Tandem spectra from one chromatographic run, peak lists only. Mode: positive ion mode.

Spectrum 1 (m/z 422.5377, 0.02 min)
[98.9734, 0.07];[112.9884, 0.09];[131.0002, 1.00];[149.0094, 0.99];[167.0219, 0.12];[393.9681, 0.14];[415.9696, 0.08]

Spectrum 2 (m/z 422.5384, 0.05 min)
[131.0004, 1.00];[149.0101, 0.59];[279.4790, 0.16];[288.4878, 0.11];[297.4870, 0.29];[298.4889, 0.14];[317.4928, 0.09];[318.4876, 0.12];[328.4982, 0.09];[376.5141, 0.26];[393.9567, 0.09]

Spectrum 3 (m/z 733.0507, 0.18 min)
[115.0359, 0.09];[131.0001, 0.26];[149.0101, 0.15];[167.0232, 0.04];[377.0156, 0.18];[602.0261, 0.09];[622.0275, 0.60];[623.0320, 0.10];[644.0118, 1.00];[645.0135, 0.11]

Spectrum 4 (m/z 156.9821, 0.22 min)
[56.9658, 0.18];[57.0013, 0.07];[66.0039, 0.19];[75.0092, 0.44];[81.0090, 0.05];[82.9794, 0.37];[84.0143, 0.82];[90.0129, 0.10];[93.0189, 1.00];[98.9739, 0.12];[99.0196, 0.09];[100.9911, 0.06];[103.0219, 0.15];[106.0270, 0.08];[112.0263, 0.55];[112.9896, 0.51];[131.0000, 0.44];[149.0102, 0.26]

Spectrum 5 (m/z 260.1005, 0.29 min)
[93.0187, 0.29];[103.0223, 0.17];[112.0271, 0.50];[112.9887, 0.18];[115.0350, 0.24];[119.0683, 0.43];[125.0365, 0.14];[131.0002, 1.00];[131.0693, 0.16];[140.0396, 0.26];[149.0101, 0.50];[149.0457, 0.35];[149.0787, 0.39];[157.0155, 0.54];[171.0615, 0.42];[175.0268, 0.52];[193.0355, 0.19];[249.0624, 0.24]

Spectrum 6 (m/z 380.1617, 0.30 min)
[103.0212, 0.11];[112.0262, 0.27];[125.0341, 0.13];[130.9993, 0.13];[140.0400, 0.74];[140.0667, 0.20];[149.0448, 1.00];[157.0164, 0.08];[168.0525, 0.22];[175.0246, 0.08];[186.0634, 0.19];[199.0723, 0.08];[214.0762, 0.15];[249.0630, 0.29];[260.0988, 0.19];[279.0737, 0.60];[280.0774, 0.08];[297.0862, 0.11]

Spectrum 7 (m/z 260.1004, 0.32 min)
[84.0141, 0.21];[93.0200, 0.23];[103.0221, 0.35];[112.0266, 1.00];[112.9895, 0.40];[115.0363, 0.29];[119.0715, 0.28];[121.0311, 0.17];[130.9996, 0.75];[131.0331, 0.25];[140.0375, 0.52];[149.0100, 0.70];[157.0175, 0.19];[164.9813, 0.27];[168.0543, 0.23];[171.0624, 0.96];[175.0266, 0.31];[187.0242, 0.22]

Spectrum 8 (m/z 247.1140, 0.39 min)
[115.0353, 0.08];[125.0194, 0.04];[131.0010, 0.04];[145.0733, 0.04];[146.9737, 0.04];[149.0117, 0.04];[154.9745, 0.05];[155.0664, 0.06];[171.0613, 0.10];[172.9855, 0.25];[174.9831, 0.09];[182.9810, 0.05];[185.1047, 0.05];[213.1010, 0.07];[227.0226, 0.21];[237.0165, 0.05];[245.0995, 0.09];[247.1140, 1.00]

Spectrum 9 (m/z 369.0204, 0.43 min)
[130.9999, 0.52];[149.0110, 0.29];[151.0065, 0.15];[167.0213, 0.09];[169.0172, 0.07];[223.0475, 1.00];[224.0516, 0.07]

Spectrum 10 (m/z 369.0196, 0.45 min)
[131.0000, 0.56];[149.0096, 0.37];[151.0068, 0.18];[167.0216, 0.07];[169.0179, 0.05];[223.0477, 1.00];[224.0510, 0.06];[243.0533, 0.03]

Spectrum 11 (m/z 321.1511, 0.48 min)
[115.0366, 0.02];[130.9999, 0.02];[149.0088, 0.02];[154.9810, 0.02];[168.9957, 0.02];[171.0613, 0.03];[180.9960, 0.06];[199.0062, 0.04];[211.0077, 0.03];[228.9679, 0.03];[229.0173, 0.07];[229.1015, 0.15];[230.0205, 0.01];[230.1032, 0.01];[245.0970, 0.05];[246.9822, 0.02];[319.1358, 0.07];[321.1507, 1.00]

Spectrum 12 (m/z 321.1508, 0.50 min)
[115.0380, 0.03];[130.9994, 0.20];[149.0102, 0.21];[154.9820, 0.09];[171.0607, 0.25];[172.0596, 0.05];[180.9948, 0.11];[197.0769, 0.06];[199.0061, 0.17];[211.0036, 0.08];[227.0252, 0.04];[228.9684, 0.12];[229.0172, 0.20];[229.1037, 0.18];[245.0963, 0.04];[246.9778, 0.16];[319.1344, 0.84];[321.1502, 1.00]

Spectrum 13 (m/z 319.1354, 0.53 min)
[115.0354, 0.03];[131.0000, 0.24];[142.9792, 0.05];[149.0097, 0.17];[152.9734, 0.03];[154.9798, 0.14];[167.0215, 0.04];[171.0624, 0.28];[172.0629, 0.04];[172.9918, 0.04];[179.9845, 0.03];[180.9965, 0.12];[199.0074, 0.15];[211.0077, 0.06];[228.9680, 0.14];[229.0178, 0.30];[246.9773, 0.12];[319.1361, 1.00]

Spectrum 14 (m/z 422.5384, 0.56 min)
[86.9762, 0.04];[98.9731, 0.09];[100.9898, 0.05];[112.9891, 0.09];[118.9999, 0.05];[130.9994, 1.00];[149.0099, 0.53];[167.0223, 0.07];[207.0306, 0.06];[223.0455, 0.07];[279.0719, 0.11];[290.9234, 0.04];[329.9537, 0.04];[331.9492, 0.06];[351.9570, 0.06];[393.9720, 0.12];[413.9789, 0.08];[415.9721, 0.08]

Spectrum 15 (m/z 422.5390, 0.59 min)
[98.9739, 0.09];[112.9904, 0.12];[116.9838, 0.05];[131.0004, 1.00];[132.0033, 0.09];[149.0101, 0.43];[167.0235, 0.15];[205.0359, 0.05];[229.1017, 0.05];[254.9284, 0.04];[287.9511, 0.06];[289.9403, 0.06];[291.9424, 0.05];[331.9533, 0.07];[333.9509, 0.05];[393.9681, 0.12];[413.9686, 0.10];[415.9742, 0.07]

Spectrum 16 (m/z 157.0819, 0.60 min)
[56.9659, 0.13];[66.0049, 0.12];[75.0092, 0.54];[82.9798, 0.42];[84.0142, 0.91];[86.9734, 0.08];[90.0140, 0.14];[93.0194, 1.00];[98.9733, 0.06];[99.0184, 0.13];[100.9889, 0.09];[103.0220, 0.07];[112.0271, 0.67];[112.9893, 0.44];[117.0574, 0.08];[130.0620, 0.12];[130.9993, 0.45];[149.0121, 0.20]

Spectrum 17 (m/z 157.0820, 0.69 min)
[56.9658, 0.22];[57.0004, 0.06];[66.0051, 0.08];[71.9515, 0.07];[75.0098, 0.40];[82.9791, 0.38];[84.0140, 0.57];[90.0152, 0.07];[93.0192, 1.00];[98.9731, 0.12];[99.0181, 0.08];[100.9894, 0.08];[103.0225, 0.06];[112.0270, 0.52];[112.9891, 0.33];[130.0621, 0.10];[131.0001, 0.53];[149.0103, 0.19]

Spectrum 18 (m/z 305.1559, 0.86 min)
[123.0225, 0.05];[130.9998, 0.18];[135.0225, 0.07];[149.0114, 0.10];[151.0064, 0.06];[161.0426, 0.05];[173.0390, 0.08];[209.0580, 0.25];[213.0003, 0.09];[213.1054, 0.14];[229.1036, 0.12];[303.1370, 0.05];[305.1555, 1.00]

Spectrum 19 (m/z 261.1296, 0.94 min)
[98.9747, 0.02];[112.9892, 0.04];[131.0001, 0.32];[132.0024, 0.01];[149.0105, 0.19];[153.0038, 0.01];[166.9775, 0.02];[167.0215, 0.03];[168.9751, 0.01];[171.0626, 0.03];[184.9861, 0.02];[261.1294, 1.00]

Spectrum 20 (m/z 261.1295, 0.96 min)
[98.9766, 0.01];[100.9903, 0.02];[112.9889, 0.02];[130.9999, 0.29];[132.0017, 0.01];[149.0098, 0.19];[166.9778, 0.02];[167.0224, 0.03];[171.0614, 0.02];[171.0881, 0.01];[186.9846, 0.01];[261.1294, 1.00]

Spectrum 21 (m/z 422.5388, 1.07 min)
[98.9743, 0.17];[100.9884, 0.05];[112.9898, 0.16];[131.0002, 1.00];[149.0106, 0.59];[167.0209, 0.12];[245.9373, 0.04];[267.9433, 0.04];[274.9321, 0.04];[287.9464, 0.06];[289.9414, 0.05];[331.9505, 0.09];[351.9659, 0.08];[352.9451, 0.04];[373.9655, 0.05];[393.9662, 0.13];[413.9757, 0.11];[415.9703, 0.06]

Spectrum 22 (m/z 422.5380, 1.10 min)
[98.9752, 0.13];[112.9893, 0.16];[130.9997, 1.00];[134.9930, 0.05];[140.0654, 0.05];[149.0108, 0.52];[167.0204, 0.13];[289.9399, 0.05];[291.9332, 0.04];[297.9827, 0.07];[298.9843, 0.04];[331.9519, 0.09];[339.0059, 0.04];[351.9559, 0.06];[353.9532, 0.05];[373.9616, 0.05];[393.9688, 0.11];[413.9767, 0.09]

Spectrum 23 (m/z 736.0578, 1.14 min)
[115.0363, 0.09];[130.9992, 0.07];[377.0189, 0.07];[622.0310, 0.13];[644.0102, 1.00];[645.0146, 0.11]

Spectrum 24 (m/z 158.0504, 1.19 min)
[56.9666, 0.21];[57.0004, 0.09];[66.0045, 0.22];[75.0096, 0.49];[81.0082, 0.09];[82.9802, 0.27];[84.0143, 1.00];[90.0136, 0.11];[93.0192, 0.79];[98.9756, 0.12];[99.0188, 0.20];[112.0266, 0.72];[112.9900, 0.44];[121.0315, 0.10];[130.0631, 0.17];[130.9999, 0.56];[144.0690, 0.09];[149.0102, 0.24]

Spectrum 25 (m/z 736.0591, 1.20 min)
[115.0348, 0.14];[131.0004, 0.06];[377.0162, 0.05];[622.0273, 0.14];[644.0118, 1.00];[645.0164, 0.16]

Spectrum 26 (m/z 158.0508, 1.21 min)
[56.9656, 0.23];[66.0036, 0.15];[75.0095, 0.45];[82.9802, 0.45];[84.0143, 1.00];[86.9736, 0.08];[90.0148, 0.19];[93.0192, 0.94];[98.9737, 0.11];[99.0186, 0.16];[100.9906, 0.09];[112.0273, 0.63];[112.9888, 0.42];[117.0555, 0.09];[121.0325, 0.12];[131.0006, 0.43];[144.0669, 0.20];[149.0114, 0.21]

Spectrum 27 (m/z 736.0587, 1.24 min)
[115.0347, 0.09];[131.0012, 0.08];[149.0090, 0.05];[377.0154, 0.06];[622.0257, 0.15];[644.0100, 1.00];[645.0146, 0.15]

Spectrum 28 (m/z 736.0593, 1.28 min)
[115.0353, 0.10];[131.0007, 0.08];[377.0163, 0.08];[622.0301, 0.17];[644.0109, 1.00];[645.0139, 0.21]

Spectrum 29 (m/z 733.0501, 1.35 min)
[115.0351, 0.09];[130.9996, 0.08];[149.0106, 0.05];[377.0183, 0.09];[622.0315, 0.15];[644.0099, 1.00];[645.0157, 0.12]

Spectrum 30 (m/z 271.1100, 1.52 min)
[100.9893, 0.03];[112.9907, 0.04];[130.9999, 1.00];[132.0014, 0.04];[134.9922, 0.04];[149.0102, 0.56];[150.0158, 0.05];[160.9762, 0.06];[167.0217, 0.15];[169.9834, 0.05];[177.0047, 0.29];[179.9845, 0.03];[195.0169, 0.09];[246.9839, 0.04]

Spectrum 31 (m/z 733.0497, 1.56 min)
[115.0344, 0.17];[130.9985, 0.09];[149.0134, 0.06];[377.0177, 0.13];[602.0208, 0.03];[622.0260, 0.19];[644.0108, 1.00];[645.0143, 0.12]

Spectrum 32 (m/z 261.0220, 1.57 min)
[112.9907, 0.12];[131.0003, 1.00];[132.0042, 0.05];[149.0100, 0.68];[151.0074, 0.03];[166.9780, 0.09];[167.0206, 0.14];[168.9732, 0.07];[171.0606, 0.04];[184.9880, 0.09];[223.0472, 0.05]

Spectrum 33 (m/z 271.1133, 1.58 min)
[98.9738, 0.05];[100.9898, 0.04];[112.9891, 0.11];[131.0000, 1.00];[132.0037, 0.06];[142.9655, 0.03];[149.0106, 0.59];[167.0207, 0.11];[177.0045, 0.38];[195.0183, 0.10];[197.9922, 0.07];[228.9635, 0.03]

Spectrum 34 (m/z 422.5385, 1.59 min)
[82.9795, 0.06];[98.9745, 0.10];[100.9881, 0.07];[112.9898, 0.18];[130.9998, 1.00];[149.0104, 0.48];[167.0196, 0.12];[206.9695, 0.04];[274.9301, 0.04];[309.9947, 0.04];[329.9551, 0.04];[331.9542, 0.08];[351.9612, 0.06];[373.9679, 0.04];[393.9717, 0.13];[395.9706, 0.05];[413.9754, 0.11];[415.9753, 0.06]

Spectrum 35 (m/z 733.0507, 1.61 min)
[115.0367, 0.11];[131.0015, 0.07];[149.0073, 0.04];[377.0155, 0.12];[622.0297, 0.27];[623.0318, 0.03];[644.0101, 1.00];[645.0120, 0.08]

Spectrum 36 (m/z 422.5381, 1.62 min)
[98.9744, 0.09];[100.9916, 0.04];[112.9895, 0.11];[125.9913, 0.03];[130.9996, 1.00];[134.9909, 0.03];[149.0100, 0.42];[150.0142, 0.04];[167.0206, 0.09];[289.9446, 0.04];[329.9616, 0.04];[331.9511, 0.12];[352.9437, 0.04];[353.9538, 0.05];[393.9684, 0.06];[413.9753, 0.04];[415.9678, 0.08]

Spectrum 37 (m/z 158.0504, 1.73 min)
[56.9662, 0.15];[66.0035, 0.14];[75.0090, 0.31];[82.9801, 0.27];[84.0144, 0.79];[90.0148, 0.13];[93.0197, 1.00];[98.9754, 0.06];[99.0192, 0.09];[100.9914, 0.06];[103.0215, 0.05];[112.0262, 0.46];[112.9895, 0.37];[116.9827, 0.05];[117.0560, 0.04];[121.0319, 0.05];[131.0005, 0.32];[149.0098, 0.22]

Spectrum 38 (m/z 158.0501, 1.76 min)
[56.9660, 0.13];[57.0011, 0.07];[66.0042, 0.18];[71.9508, 0.06];[75.0090, 0.36];[82.9802, 0.28];[84.0142, 1.00];[90.0145, 0.07];[93.0193, 0.86];[98.9726, 0.07];[99.0195, 0.10];[100.9881, 0.09];[103.0220, 0.10];[112.0272, 0.51];[112.9897, 0.28];[121.0314, 0.05];[130.9999, 0.34];[149.0101, 0.24]

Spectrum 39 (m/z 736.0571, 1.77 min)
[115.0350, 0.12];[130.9984, 0.05];[149.0098, 0.05];[377.0177, 0.09];[622.0292, 0.16];[644.0107, 1.00];[645.0129, 0.15]

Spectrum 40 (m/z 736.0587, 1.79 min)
[115.0355, 0.12];[131.0000, 0.07];[149.0094, 0.04];[377.0152, 0.11];[622.0299, 0.18];[623.0303, 0.05];[644.0104, 1.00];[645.0151, 0.13]

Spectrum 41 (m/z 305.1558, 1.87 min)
[117.0096, 0.06];[131.0022, 0.07];[143.0315, 0.04];[151.0050, 0.11];[173.0369, 0.07];[209.0593, 0.14];[305.1550, 1.00]

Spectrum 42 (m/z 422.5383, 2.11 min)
[58.9612, 0.06];[86.9738, 0.06];[98.9733, 0.13];[112.9887, 0.14];[116.9850, 0.05];[131.0001, 1.00];[134.9925, 0.05];[149.0104, 0.53];[167.0212, 0.17];[287.9413, 0.05];[331.9547, 0.08];[351.9622, 0.04];[353.9601, 0.04];[371.9672, 0.04];[373.9615, 0.05];[393.9657, 0.06];[413.9734, 0.08];[415.9684, 0.07]

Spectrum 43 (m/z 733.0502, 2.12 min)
[115.0352, 0.14];[131.0008, 0.11];[149.0119, 0.06];[377.0169, 0.11];[602.0201, 0.04];[622.0251, 0.25];[623.0264, 0.03];[644.0106, 1.00];[645.0127, 0.09]

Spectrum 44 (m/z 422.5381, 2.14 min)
[58.9616, 0.04];[98.9732, 0.11];[112.9903, 0.20];[116.9830, 0.04];[118.9995, 0.03];[131.0004, 1.00];[149.0100, 0.55];[167.0210, 0.10];[223.0454, 0.03];[288.9832, 0.03];[291.9397, 0.03];[318.9924, 0.04];[331.9523, 0.09];[351.9534, 0.03];[393.9673, 0.07];[395.9725, 0.03];[413.9757, 0.08];[415.9692, 0.04]

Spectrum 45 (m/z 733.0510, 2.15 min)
[115.0349, 0.10];[130.9999, 0.09];[149.0081, 0.05];[377.0156, 0.11];[602.0245, 0.05];[622.0291, 0.23];[623.0294, 0.05];[644.0109, 1.00];[645.0125, 0.07]

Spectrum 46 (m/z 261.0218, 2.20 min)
[98.9739, 0.09];[100.9904, 0.04];[112.9890, 0.11];[116.9836, 0.04];[130.9997, 1.00];[132.0020, 0.05];[149.0107, 0.64];[150.0169, 0.03];[166.9781, 0.11];[167.0213, 0.09];[171.0637, 0.03];[186.9859, 0.05]

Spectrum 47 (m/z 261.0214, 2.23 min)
[98.9742, 0.03];[112.9889, 0.04];[130.9998, 1.00];[149.0100, 0.54];[166.9769, 0.13];[167.0201, 0.07];[168.9760, 0.04];[184.9874, 0.06];[223.0429, 0.03]

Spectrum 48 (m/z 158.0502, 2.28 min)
[56.9661, 0.12];[66.0039, 0.18];[71.9528, 0.08];[75.0096, 0.37];[82.9796, 0.30];[84.0139, 0.64];[90.0147, 0.08];[93.0192, 1.00];[98.9745, 0.13];[99.0186, 0.16];[100.9923, 0.10];[106.0258, 0.09];[112.0264, 0.75];[112.9893, 0.39];[119.0004, 0.09];[121.0316, 0.13];[131.0009, 0.50];[149.0099, 0.19]

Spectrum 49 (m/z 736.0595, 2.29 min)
[115.0347, 0.09];[131.0010, 0.08];[149.0102, 0.06];[377.0173, 0.11];[622.0276, 0.20];[644.0120, 1.00];[645.0157, 0.14]

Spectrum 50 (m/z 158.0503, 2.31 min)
[56.9658, 0.14];[75.0088, 0.37];[81.0077, 0.06];[82.9794, 0.36];[84.0143, 0.97];[90.0146, 0.14];[93.0191, 1.00];[99.0203, 0.11];[100.9901, 0.07];[103.0219, 0.17];[112.0265, 0.75];[112.9907, 0.36];[130.0634, 0.12];[130.9993, 0.32];[149.0096, 0.30]

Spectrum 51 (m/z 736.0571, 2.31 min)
[115.0351, 0.12];[131.0007, 0.08];[149.0119, 0.04];[377.0153, 0.09];[622.0292, 0.27];[644.0114, 1.00];[645.0147, 0.17]

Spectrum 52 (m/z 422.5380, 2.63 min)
[56.9660, 0.07];[58.9621, 0.06];[82.9812, 0.04];[98.9734, 0.07];[112.9893, 0.14];[131.0002, 1.00];[132.0042, 0.04];[149.0110, 0.43];[167.0206, 0.13];[287.9437, 0.04];[290.9270, 0.04];[307.9979, 0.04];[329.9560, 0.05];[331.9547, 0.07];[351.9577, 0.04];[393.9613, 0.09];[413.9765, 0.07];[415.9731, 0.07]

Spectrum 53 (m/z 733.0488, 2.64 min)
[115.0354, 0.11];[131.0000, 0.16];[149.0096, 0.08];[377.0158, 0.15];[602.0198, 0.09];[622.0284, 0.45];[623.0378, 0.05];[644.0109, 1.00];[645.0137, 0.13]

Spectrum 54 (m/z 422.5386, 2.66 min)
[58.9610, 0.04];[98.9746, 0.07];[100.9912, 0.04];[112.9914, 0.18];[131.0002, 1.00];[149.0105, 0.72];[153.0018, 0.06];[167.0213, 0.13];[274.9286, 0.06];[289.9354, 0.03];[307.9902, 0.06];[311.9476, 0.05];[331.9506, 0.12];[352.9507, 0.04];[377.0125, 0.07];[393.9734, 0.10];[413.9781, 0.08];[415.9710, 0.08]

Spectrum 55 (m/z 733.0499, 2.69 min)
[115.0363, 0.08];[131.0001, 0.20];[149.0102, 0.10];[377.0137, 0.20];[602.0226, 0.06];[622.0283, 0.42];[623.0259, 0.05];[644.0112, 1.00];[645.0151, 0.13]

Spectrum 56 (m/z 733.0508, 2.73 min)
[115.0348, 0.13];[131.0002, 0.15];[149.0095, 0.08];[377.0168, 0.19];[602.0188, 0.06];[622.0271, 0.36];[623.0343, 0.05];[644.0103, 1.00];[645.0135, 0.10];[698.0001, 0.03]

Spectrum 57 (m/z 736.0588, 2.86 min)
[115.0343, 0.09];[130.9991, 0.12];[149.0127, 0.05];[167.0220, 0.03];[377.0169, 0.12];[602.0228, 0.04];[622.0283, 0.31];[623.0383, 0.05];[644.0110, 1.00];[645.0162, 0.14]

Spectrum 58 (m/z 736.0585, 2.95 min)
[115.0347, 0.11];[131.0002, 0.16];[149.0106, 0.11];[377.0173, 0.11];[602.0212, 0.06];[622.0297, 0.37];[623.0322, 0.06];[644.0095, 1.00];[645.0142, 0.13];[646.0132, 0.03]

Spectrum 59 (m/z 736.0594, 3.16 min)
[115.0348, 0.12];[131.0000, 0.12];[149.0098, 0.08];[377.0145, 0.12];[602.0192, 0.05];[622.0269, 0.36];[623.0294, 0.04];[644.0110, 1.00];[645.0070, 0.13]

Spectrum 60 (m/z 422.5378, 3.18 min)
[82.9781, 0.05];[98.9732, 0.11];[112.9895, 0.18];[116.9859, 0.05];[118.9991, 0.03];[130.9995, 1.00];[132.0031, 0.05];[149.0100, 0.56];[150.0155, 0.06];[167.0202, 0.09];[287.9484, 0.04];[331.9527, 0.08];[351.9628, 0.06];[353.9561, 0.04];[393.9684, 0.12];[395.9627, 0.04];[413.9754, 0.05];[415.9718, 0.07]

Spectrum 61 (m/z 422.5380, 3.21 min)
[86.9741, 0.06];[98.9739, 0.07];[100.9911, 0.09];[112.9913, 0.11];[130.9995, 1.00];[132.0027, 0.06];[149.0101, 0.87];[151.0110, 0.05];[167.0212, 0.12];[223.0489, 0.05];[247.9301, 0.08];[287.9444, 0.07];[289.9383, 0.06];[331.9529, 0.10];[351.9568, 0.08];[393.9702, 0.12];[413.9716, 0.07];[415.9699, 0.10]

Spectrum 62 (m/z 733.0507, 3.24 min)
[115.0358, 0.14];[131.0004, 0.17];[149.0123, 0.13];[377.0153, 0.15];[602.0193, 0.05];[622.0276, 0.39];[623.0296, 0.06];[644.0119, 1.00];[645.0132, 0.11]

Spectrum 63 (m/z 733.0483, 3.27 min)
[115.0348, 0.11];[131.0003, 0.12];[149.0121, 0.11];[167.0195, 0.04];[377.0158, 0.20];[602.0184, 0.05];[622.0303, 0.36];[623.0328, 0.06];[644.0117, 1.00];[645.0110, 0.12]

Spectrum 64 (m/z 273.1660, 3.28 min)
[130.9996, 0.15];[134.9938, 0.04];[149.0102, 0.04];[164.9794, 0.04];[182.9469, 0.05];[188.9894, 0.05];[273.1660, 1.00]

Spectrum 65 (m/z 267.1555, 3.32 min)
[112.9897, 0.18];[130.9998, 1.00];[149.0105, 0.46];[167.0230, 0.14];[177.0065, 0.37];[178.0081, 0.03];[195.0159, 0.12];[249.1441, 0.06];[267.1547, 0.36]

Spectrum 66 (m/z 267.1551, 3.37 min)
[98.9745, 0.05];[112.9887, 0.03];[130.9991, 1.00];[132.0041, 0.03];[149.0103, 0.43];[167.0219, 0.11];[177.0063, 0.33];[195.0156, 0.09];[267.1549, 0.44]

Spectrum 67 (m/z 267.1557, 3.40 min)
[98.9747, 0.04];[100.9909, 0.04];[112.9896, 0.14];[131.0002, 1.00];[149.0105, 0.43];[167.0211, 0.17];[177.0066, 0.27];[195.0163, 0.11];[267.1534, 0.05]

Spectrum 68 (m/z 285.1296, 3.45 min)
[101.9460, 0.04];[114.0898, 0.03];[130.9999, 0.27];[149.0112, 0.20];[164.9800, 0.04];[193.9951, 0.08];[212.0058, 0.08];[285.1296, 1.00]

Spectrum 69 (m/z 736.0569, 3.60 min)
[115.0356, 0.07];[130.9996, 0.14];[149.0105, 0.06];[377.0160, 0.11];[602.0194, 0.03];[622.0275, 0.33];[623.0358, 0.06];[644.0098, 1.00];[645.0151, 0.20]

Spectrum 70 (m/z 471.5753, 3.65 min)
[131.0000, 0.94];[149.0111, 0.62];[307.4879, 0.18];[318.4945, 0.20];[366.5211, 0.15];[376.5155, 1.00];[377.0135, 0.31]

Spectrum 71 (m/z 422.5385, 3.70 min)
[58.9612, 0.05];[82.9816, 0.04];[98.9744, 0.08];[100.9902, 0.04];[112.9891, 0.13];[130.9999, 1.00];[132.0035, 0.05];[149.0109, 0.60];[167.0204, 0.09];[287.9455, 0.04];[289.9436, 0.05];[309.9490, 0.04];[331.9548, 0.04];[351.9590, 0.04];[373.9611, 0.04];[377.0125, 0.04];[393.9687, 0.11];[413.9738, 0.07]

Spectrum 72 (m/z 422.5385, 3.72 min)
[58.9606, 0.04];[98.9737, 0.11];[100.9880, 0.04];[112.9897, 0.13];[130.9998, 1.00];[132.0044, 0.09];[149.0101, 0.56];[167.0219, 0.14];[247.9277, 0.06];[290.9202, 0.04];[308.9885, 0.04];[311.9475, 0.04];[331.9503, 0.04];[351.9624, 0.06];[377.0186, 0.04];[393.9677, 0.09];[413.9774, 0.06];[415.9720, 0.07]

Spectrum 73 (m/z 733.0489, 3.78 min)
[115.0352, 0.05];[130.9991, 0.12];[149.0101, 0.11];[377.0141, 0.27];[386.0148, 0.04];[602.0135, 0.06];[622.0295, 0.54];[623.0278, 0.08];[644.0117, 1.00];[645.0179, 0.12];[646.0149, 0.03]

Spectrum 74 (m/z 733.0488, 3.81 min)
[115.0356, 0.13];[130.9995, 0.26];[149.0092, 0.09];[377.0153, 0.23];[602.0256, 0.07];[622.0291, 0.49];[623.0322, 0.07];[644.0110, 1.00];[645.0125, 0.11]

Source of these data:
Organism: Mus musculus
Instrument: maXis
Study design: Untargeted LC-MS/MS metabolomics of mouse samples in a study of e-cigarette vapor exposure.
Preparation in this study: Standard methanol extraction; Bruker maXis Impact, C18 reversed-phase UHPLC, positive-mode LC-MS/MS, 12 min gradient, 5 uL injection.
Extract: methanol
Method: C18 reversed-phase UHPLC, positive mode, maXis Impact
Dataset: SEED - - E-cig
Tags: E-cig vapor, mouse, untargeted, metabolome
